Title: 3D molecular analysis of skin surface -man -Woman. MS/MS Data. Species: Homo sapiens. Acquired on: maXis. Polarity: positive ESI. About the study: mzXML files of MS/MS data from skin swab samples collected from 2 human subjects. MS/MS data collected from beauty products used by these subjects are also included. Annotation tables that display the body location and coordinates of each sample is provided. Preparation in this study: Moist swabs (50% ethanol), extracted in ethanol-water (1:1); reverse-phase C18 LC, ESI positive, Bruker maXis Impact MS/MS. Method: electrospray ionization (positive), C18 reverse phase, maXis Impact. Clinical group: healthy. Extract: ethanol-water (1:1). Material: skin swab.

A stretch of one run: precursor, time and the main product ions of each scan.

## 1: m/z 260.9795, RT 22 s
259.161:289
259.134:289
244.111:308
244.043:239
243.140:371
227.087:251
221.034:296
217.000:182
203.060:258
201.111:245
188.778:283
163.897:264
135.004:321
134.046:220
133.113:271
132.102:516
130.088:239
130.053:1000
123.063:321
93.116:283
90.881:296
76.067:296

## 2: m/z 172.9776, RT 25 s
171.072:486
159.077:319
156.986:750
155.106:555
143.171:278
142.125:639
138.130:1000
133.954:389
131.111:653
129.114:653
125.960:694
122.974:555
119.021:500
116.978:444
115.043:874
110.106:472
109.071:500

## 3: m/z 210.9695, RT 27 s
209.070:299
202.052:347
196.130:278
195.126:1000
193.162:222
192.101:278
191.971:250
189.128:229
176.045:347
175.030:361
163.151:299
163.111:389
163.065:312
151.120:250
149.067:188
145.869:69
137.023:278
125.990:160
124.116:236
110.058:83
102.913:257

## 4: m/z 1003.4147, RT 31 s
945.963:217
943.991:1000
924.946:308
918.976:308
914.818:175
913.987:217
845.222:292
843.932:242
825.773:217
813.938:408
802.470:533
801.732:450
780.751:333
735.803:325
688.950:358
654.692:192
555.338:150
508.460:233
375.008:333
272.834:342
241.021:167
133.977:325

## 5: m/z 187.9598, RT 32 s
182.152:415
172.060:479
171.106:202
170.978:394
165.977:287
163.940:415
157.975:372
151.076:500
148.974:309
146.059:1000
143.076:511
134.951:415
133.016:340
132.102:489
118.066:277
117.942:362
117.062:564
115.053:426
100.956:245
85.905:415

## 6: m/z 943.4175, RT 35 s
849.148:683
819.796:756
819.721:342
807.500:683
763.750:610
709.233:902
699.046:512
678.925:683
647.966:854
624.843:732
548.898:1000
464.867:683
424.982:878
419.001:390
338.004:415
238.251:122

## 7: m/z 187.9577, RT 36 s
173.905:376
172.005:193
170.017:355
165.988:408
161.989:452
149.018:441
146.063:1000
146.014:419
145.966:538
145.928:365
145.104:387
144.077:408
140.071:452
137.156:484
135.949:322
132.104:441
128.960:720
127.974:387
123.085:495
118.072:473
116.978:441
100.931:376

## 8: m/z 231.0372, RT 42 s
229.231:547
229.155:895
229.114:368
229.071:421
209.056:337
194.172:484
190.972:463
187.989:474
186.910:358
184.991:337
181.993:400
178.217:474
169.120:558
168.102:495
158.965:1000
155.022:495
145.970:505
141.938:284
128.948:411

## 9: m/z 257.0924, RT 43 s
255.115:764
239.149:764
223.063:582
212.001:727
195.907:582
195.050:91
186.967:437
179.137:836
166.981:1000
164.981:655
151.093:746
117.092:927
111.119:891

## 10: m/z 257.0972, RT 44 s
240.156:1000
237.226:109
215.206:625
211.052:765
196.997:375
182.985:812
158.813:78
146.131:719
139.922:344
97.069:750

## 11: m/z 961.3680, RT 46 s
930.455:125
853.038:500
825.955:271
812.740:1000
811.957:812
801.432:1000
774.828:937
733.294:104
731.964:708
731.915:229
726.423:625
639.298:833
561.809:729
378.074:479

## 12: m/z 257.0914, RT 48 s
255.245:794
239.152:1000
223.057:730
220.951:666
202.090:698
201.181:809
199.944:682
196.919:666
196.088:555
187.171:524
185.134:825
181.157:682
174.170:936
170.087:619
159.145:825
157.083:746
151.004:508
135.122:841
133.094:904
117.101:857
111.050:761
81.900:555

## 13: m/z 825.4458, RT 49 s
823.018:580
767.936:640
766.167:740
762.261:1000
755.890:720
738.342:960
736.926:540
731.619:520
693.926:800
677.775:680
675.399:100
654.987:640
637.990:540
560.659:280
483.111:300
423.924:900
300.803:960
255.837:100
194.916:720
181.085:780

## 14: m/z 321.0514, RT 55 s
319.228:1000
306.146:145
305.074:724
303.335:184
303.262:618
286.088:145
261.114:711
253.053:513
238.891:368
227.039:724
211.923:750
202.960:474
188.978:421
184.940:263
180.999:461

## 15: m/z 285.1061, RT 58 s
283.261:952
265.255:607
242.999:705
229.222:607
228.063:804
226.126:623
215.195:525
214.862:525
209.952:607
209.188:1000
196.183:246
183.104:623
181.162:509
167.023:262
153.127:787
151.872:230
139.116:262
109.102:853
103.077:853
97.104:525

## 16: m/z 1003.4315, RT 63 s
945.583:197
944.987:224
944.007:1000
896.259:197
890.774:283
874.086:257
820.816:230
809.419:296
787.812:224
767.197:217
745.019:184
744.232:290
677.972:204
614.673:125
598.226:197
563.603:217
538.860:303
534.728:270
534.434:230
462.836:335
370.995:329
183.101:224

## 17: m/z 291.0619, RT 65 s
289.210:201
289.125:188
276.148:264
273.219:479
262.930:403
232.193:292
228.021:285
216.136:83
161.053:361
160.135:1000
160.082:306
140.108:236
129.023:257
117.940:333
102.091:299

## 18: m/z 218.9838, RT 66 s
217.109:1000
209.758:276
209.234:394
201.178:276
199.955:283
184.026:457
181.033:307
179.988:268
177.084:323
175.934:307
170.986:307
149.035:346
141.088:299
130.997:299
130.965:339

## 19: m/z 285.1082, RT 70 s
283.267:680
283.203:660
283.143:880
243.235:640
196.922:760
193.998:760
187.800:560
153.127:660
143.083:420
133.828:580
122.014:1000
114.097:800
107.091:900
103.081:800

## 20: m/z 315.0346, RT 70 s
313.280:780
313.202:678
299.059:695
283.907:1000
281.244:543
216.124:712
184.145:898
159.032:745
158.929:610
119.089:780
113.081:254
109.104:745

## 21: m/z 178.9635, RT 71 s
159.964:702
158.959:562
146.055:1000
128.071:579
100.954:772

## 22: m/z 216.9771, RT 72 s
199.952:678
199.182:627
198.214:797
197.920:203
184.934:712
177.981:1000
175.942:678
162.002:543
159.972:441
153.993:424
129.990:847
114.974:678
100.082:644

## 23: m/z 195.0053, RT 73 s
193.220:182
193.128:263
193.076:505
192.998:1000
178.058:293
174.998:394
167.064:374
156.961:535
151.964:273
133.069:384
98.976:404
96.103:333

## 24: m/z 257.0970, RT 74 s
257.099:681
219.216:872
211.043:830
189.117:894
164.920:787
139.114:894
109.011:1000

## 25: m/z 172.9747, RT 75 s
154.993:1000
150.016:377
132.011:443
130.965:410
126.956:770
114.095:541

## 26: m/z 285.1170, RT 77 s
283.147:145
273.944:255
265.910:873
265.255:564
248.252:382
242.981:636
215.230:910
214.131:509
212.988:946
195.119:709
194.004:327
173.161:1000
154.198:782
153.130:327
148.989:564
145.125:1000
135.011:727
131.004:582
121.101:582

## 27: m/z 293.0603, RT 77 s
291.088:316
290.973:178
273.219:195
257.990:195
244.883:173
236.899:173
235.938:173
235.171:147
227.961:169
227.166:147
217.032:190
216.086:190
212.001:173
209.085:156
176.809:190
173.072:169
160.136:1000
142.125:199
140.113:294
139.041:208
114.097:134
113.944:182

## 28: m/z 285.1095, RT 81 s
283.066:731
267.730:365
260.984:654
247.239:866
244.957:673
244.842:481
243.999:616
242.974:750
239.146:942
239.020:577
238.021:692
237.180:769
223.250:558
222.032:923
199.173:1000
193.992:731
146.975:846
125.102:654
117.094:942

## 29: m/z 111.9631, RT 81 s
109.962:619
98.515:1000
93.049:953

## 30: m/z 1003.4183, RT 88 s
946.000:419
944.982:380
944.085:225
944.005:1000
920.835:109
883.833:202
876.011:256
874.086:101
837.153:62
834.713:186
824.236:39
821.958:357
818.874:302
788.746:326
780.384:279
760.647:225
719.900:186
717.867:186
615.290:403

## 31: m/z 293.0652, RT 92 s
291.189:203
273.212:356
255.077:189
248.942:234
248.041:189
226.063:203
201.167:167
165.048:122
161.142:225
161.094:230
160.135:1000
158.122:198
156.958:207
155.903:162
151.041:171
147.042:239
143.130:207
139.930:68
139.042:500
120.057:63
98.939:158
97.973:185

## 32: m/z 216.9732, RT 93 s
215.119:577
215.090:676
200.138:634
199.947:620
196.930:465
195.985:788
194.955:479
180.959:535
174.995:535
168.916:507
161.013:1000
155.965:549
146.112:366
107.132:577
82.117:592

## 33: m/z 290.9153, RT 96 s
287.999:129
274.225:285
273.218:369
248.041:159
245.974:204
241.070:133
221.046:184
220.183:155
191.038:165
177.010:133
169.055:142
165.053:123
163.047:146
161.139:129
160.169:146
160.135:1000
158.121:194
140.112:139
139.044:204
123.049:188
103.038:146
85.101:129

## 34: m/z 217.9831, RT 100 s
186.931:623
184.934:261
183.009:942
154.990:493
144.084:1000
130.174:623
112.971:536
76.900:623

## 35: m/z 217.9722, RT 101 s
216.024:410
203.230:77
188.966:398
187.926:423
176.931:590
168.915:436
165.017:1000
159.974:320
159.019:641
145.082:449
144.083:590
124.877:282
97.073:64

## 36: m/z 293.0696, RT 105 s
291.223:415
275.896:479
274.218:702
273.223:1000
273.045:383
249.806:479
245.023:394
237.021:596
215.086:362
215.060:394
212.909:383
200.935:436
182.063:458
170.183:426
169.086:554
165.057:468
161.139:490
160.137:660
142.126:819
140.115:639
139.043:979
106.848:468

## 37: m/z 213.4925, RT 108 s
196.922:1000
195.915:975
144.989:875
125.990:900
118.923:700

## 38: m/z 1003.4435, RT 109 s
946.002:177
944.991:434
944.001:1000
921.995:86
921.614:222
917.776:136
914.469:283
912.791:157
894.937:91
884.342:146
875.469:167
847.109:263
838.460:116
834.299:222
821.644:212
790.871:151
785.864:207
723.273:167
671.284:207
501.150:131
490.475:187
209.154:167

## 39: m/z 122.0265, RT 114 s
104.116:1000

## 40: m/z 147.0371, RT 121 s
143.996:308
131.015:252
130.010:542
129.121:1000
122.036:411
120.109:991
118.951:271

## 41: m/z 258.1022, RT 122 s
256.267:632
239.195:816
238.049:714
213.002:734
212.877:673
201.012:980
200.177:918
194.214:877
163.151:775
158.997:938
142.106:1000

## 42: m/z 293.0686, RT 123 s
291.085:326
274.078:203
273.221:192
257.054:233
231.097:244
207.058:221
165.056:302
161.152:308
160.135:1000
158.070:267
152.048:250
147.043:453
143.057:285
140.113:273
140.047:273
139.041:872
130.999:203
123.048:529
120.055:302
119.055:616
107.925:250
103.054:250

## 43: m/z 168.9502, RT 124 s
161.076:896
153.137:729
151.093:1000
149.970:938
141.059:979
128.953:729
125.987:896
97.055:792
96.107:896

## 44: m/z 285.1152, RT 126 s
283.260:566
283.180:849
283.150:943
283.073:641
268.147:773
266.998:886
265.258:641
250.051:1000
247.236:755
243.086:698
235.031:679
223.092:830
195.178:849
194.980:943
193.051:868
185.083:886
181.012:773
171.121:603
157.123:811
121.031:924
114.949:603
111.119:698

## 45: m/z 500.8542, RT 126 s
493.533:618
481.206:1000
461.684:291
430.018:636
413.260:564
402.817:509
396.012:618
389.799:491
379.092:436
379.022:236
373.114:764
372.829:364
324.957:636
316.090:255
263.001:655
211.989:618
206.062:964
154.094:546

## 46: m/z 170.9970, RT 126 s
169.055:575
151.967:447
141.058:1000
111.010:521
100.990:553

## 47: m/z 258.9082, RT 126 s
257.247:1000
257.102:283
256.840:304
240.015:391
218.986:435
212.013:587
210.035:65
185.069:533
182.879:54
142.066:435
125.060:359
104.085:533
93.909:533
82.897:65

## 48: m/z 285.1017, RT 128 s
285.105:400
283.157:1000
283.123:463
265.252:474
259.065:379
255.073:389
240.965:579
240.234:379
239.007:484
229.209:347
226.859:389
223.092:442
221.123:526
199.171:484
199.005:379
193.998:337
160.993:400
134.002:716
133.069:590
131.004:400
125.138:379
125.024:242

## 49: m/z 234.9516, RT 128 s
217.968:765
202.054:941
191.040:1000
178.034:804
173.789:98
169.029:726

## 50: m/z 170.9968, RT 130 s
169.053:550
166.936:83
163.075:850
151.996:950
149.999:233
149.943:816
140.974:300
140.941:850
132.004:983
131.154:250
130.997:500
130.008:1000
128.051:667
125.974:167
124.960:933

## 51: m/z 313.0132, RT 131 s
311.268:750
311.162:732
311.120:536
299.187:1000
296.138:447
273.867:786
273.041:804
269.269:554
267.053:322
266.108:286
253.110:696
249.171:500
226.883:536
223.057:714
221.025:411
180.036:875
155.032:428
149.064:714
143.958:696

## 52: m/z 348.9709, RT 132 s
314.206:184
305.098:252
295.053:184
268.069:277
265.002:180
253.084:219
234.918:184
215.145:214
187.088:209
186.089:262
185.081:1000
185.034:184
178.060:204
170.063:180
163.065:219
155.059:204
154.066:315
153.056:713
151.075:214
139.036:199
110.039:495
93.043:194

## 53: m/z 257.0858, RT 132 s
257.089:638
241.157:655
240.153:1000
239.154:742
215.986:621
213.002:879
194.974:862
175.960:776
174.996:879
168.900:604
159.979:569
153.169:431
142.125:828
139.079:758
112.000:638

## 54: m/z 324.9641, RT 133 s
323.241:258
323.166:213
323.141:355
323.095:206
305.098:374
304.129:252
304.081:284
286.279:219
285.276:1000
284.289:284
283.257:232
270.204:194
267.945:355
267.275:316
266.254:271
265.251:316
262.949:200
259.914:258
241.899:226
227.003:232
191.106:271
181.047:290

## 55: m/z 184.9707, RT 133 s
183.104:388
159.974:289
157.989:273
153.057:281
147.078:347
141.961:1000
141.857:322
139.965:289
139.086:99
137.063:347
125.066:298
121.108:215
119.093:331
110.914:405
90.906:339

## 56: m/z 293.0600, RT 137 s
289.761:251
277.141:239
276.237:104
275.186:203
274.230:294
273.223:227
259.283:405
251.125:135
244.962:307
235.049:215
232.214:258
231.981:282
222.059:98
200.916:251
193.056:282
185.967:227
162.139:160
161.878:251
161.144:301
160.136:1000
142.123:264
140.110:368

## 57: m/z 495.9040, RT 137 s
494.153:370
493.173:489
491.970:228
488.256:337
472.212:413
459.067:489
455.327:402
453.121:435
401.273:239
399.803:391
387.167:348
375.844:554
315.089:380
311.121:337
289.088:337
273.038:359
217.026:554
209.073:435
185.084:1000
174.796:315
117.992:500
115.038:467

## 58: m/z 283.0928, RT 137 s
281.137:694
281.031:597
250.747:597
247.246:581
243.247:597
237.036:854
236.087:806
229.212:451
225.109:790
216.071:854
208.056:451
198.991:532
196.149:210
193.987:1000
153.127:709

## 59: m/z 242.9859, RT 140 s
241.138:356
241.101:337
240.157:485
226.060:456
220.922:446
217.956:426
197.131:951
186.121:248
182.950:158
181.975:446
152.901:406
148.977:525
133.103:436
132.104:1000
129.016:139

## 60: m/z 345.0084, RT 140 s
328.205:433
327.194:461
305.098:375
287.007:385
283.170:385
248.126:481
246.149:452
243.015:490
232.172:394
229.122:394
215.092:510
214.117:404
211.076:490
185.084:1000
177.116:461
155.121:490
154.060:500
149.821:452
149.059:423
129.071:471
125.063:817
110.033:433

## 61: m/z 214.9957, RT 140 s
177.824:182
174.996:509
167.071:655
160.867:1000
158.032:782
152.977:909
117.071:563

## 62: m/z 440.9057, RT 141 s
426.296:561
425.790:684
422.835:614
403.816:544
401.017:1000
381.199:649
378.372:421
367.084:772
362.227:789
344.944:404
325.008:474
291.074:842
240.095:210
239.078:614
151.970:982
151.092:702

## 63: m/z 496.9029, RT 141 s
494.715:411
483.229:400
457.116:344
433.993:444
428.369:600
413.265:389
409.148:544
365.964:389
360.918:567
317.127:1000
311.177:344
255.105:333
255.080:367
236.984:578
210.081:500
206.074:433
198.105:467
197.078:500
186.092:378
185.080:633
170.061:444
76.079:367
